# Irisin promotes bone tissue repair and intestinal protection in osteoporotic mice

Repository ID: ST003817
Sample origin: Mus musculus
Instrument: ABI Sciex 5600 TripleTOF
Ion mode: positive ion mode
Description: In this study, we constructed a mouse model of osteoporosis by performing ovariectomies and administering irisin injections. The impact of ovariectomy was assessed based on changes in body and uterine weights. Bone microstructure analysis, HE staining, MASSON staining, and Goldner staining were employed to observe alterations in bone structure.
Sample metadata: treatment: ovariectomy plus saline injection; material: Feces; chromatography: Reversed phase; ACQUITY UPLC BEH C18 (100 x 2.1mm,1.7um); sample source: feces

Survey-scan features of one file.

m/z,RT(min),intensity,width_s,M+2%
101.024,1.34,3.1e6,7,-
213.980,1.34,1.8e6,7,-
198.160,1.34,1.3e6,7,-
181.009,1.34,7.9e5,8,-
206.085,1.35,1.8e6,6,-
178.090,1.35,1.6e6,6,-
276.156,1.35,9.5e5,10,-
175.108,1.36,6.3e6,8,-
132.097,1.36,5.5e6,7,-
259.129,1.36,5.4e6,12,-
276.108,1.36,3.6e6,8,-
143.107,1.36,2.1e6,432,-
98.985,1.36,1.3e6,32,-
129.066,1.36,7.0e5,16,-
294.119,1.37,3.2e6,7,-
365.171,1.37,1.4e6,6,-
335.182,1.37,9.7e5,9,-
302.160,1.37,8.6e5,8,-
337.161,1.37,7.5e5,12,-
156.138,1.38,1.9e6,7,-
309.145,1.38,1.6e6,7,-
317.171,1.38,1.1e6,7,-
81.034,1.38,1.1e6,12,-
422.214,1.38,8.2e5,10,-
256.085,1.38,7.9e5,6,-
372.102,1.38,7.4e5,30,-
284.099,1.40,4.6e6,6,-
196.097,1.40,2.9e6,7,-
231.146,1.40,1.0e6,6,-
188.128,1.40,7.7e5,10,-
269.088,1.41,2.5e6,6,-
226.108,1.41,2.0e6,11,-
233.114,1.41,1.6e6,10,-
250.094,1.41,9.9e5,6,-
132.107,1.42,5.5e6,12,-
113.071,1.42,2.8e6,12,-
143.034,1.42,1.7e6,88,-
239.103,1.42,1.4e6,8,-
346.198,1.42,1.3e6,8,-
519.140,1.42,7.7e5,30,-
237.135,1.42,7.7e5,5,-
227.067,1.42,7.4e5,6,-
184.619,1.42,7.2e5,5,-
185.092,1.43,4.5e6,15,-
230.139,1.43,1.2e6,19,-
207.080,1.43,1.2e6,7,-
240.135,1.43,1.2e6,10,-
330.203,1.43,9.5e5,6,-
291.192,1.43,9.3e5,10,-
248.113,1.43,8.1e5,7,-
156.113,1.43,7.5e5,6,-
210.076,1.43,7.4e5,8,-
101.097,1.43,7.0e5,40,-
314.208,1.44,5.7e6,7,-
409.182,1.44,1.4e6,12,-
238.108,1.44,1.1e6,9,-
261.145,1.45,6.0e6,15,-
133.100,1.45,2.7e6,13,-
217.155,1.45,1.5e6,10,-
273.127,1.45,8.8e5,9,-
258.134,1.47,1.1e6,15,-
316.137,1.47,8.1e5,11,-
99.084,1.47,7.4e5,16,-
167.056,1.48,1.0e6,10,-
355.071,1.49,9.9e5,55,-
184.108,1.49,9.2e5,10,-
267.098,1.49,8.0e5,7,-
154.159,1.49,8.0e5,63,-
236.186,1.50,6.8e6,7,-
456.208,1.50,3.0e6,15,-
294.218,1.50,2.7e6,6,-
182.068,1.50,2.1e6,15,-
445.121,1.50,1.6e6,51,-
221.096,1.50,9.3e5,8,-
140.082,1.51,4.7e6,6,-
137.133,1.51,1.3e6,84,-
237.087,1.51,8.4e5,13,-
321.066,1.51,8.1e5,10,-
244.202,1.52,1.6e6,8,-
154.050,1.52,1.3e6,20,-
270.145,1.52,9.4e5,17,-
196.061,1.52,8.4e5,7,-
176.128,1.53,8.7e5,7,-
203.139,1.55,5.9e6,14,-
268.105,1.56,5.1e6,7,-
395.203,1.56,1.8e6,17,-
257.114,1.56,1.7e6,8,-
113.060,1.56,1.0e6,137,-
216.087,1.56,9.8e5,29,-
160.108,1.56,8.6e5,8,-
277.094,1.56,8.2e5,7,-
153.055,1.56,7.4e5,55,-
127.112,1.57,2.2e6,106,-
120.024,1.57,1.6e6,29,-
122.020,1.57,1.4e6,37,-
296.117,1.57,1.2e6,11,-
271.129,1.57,9.8e5,27,-
284.172,1.57,8.7e5,8,-
261.061,1.57,7.0e5,8,-
182.986,1.58,4.5e6,77,-
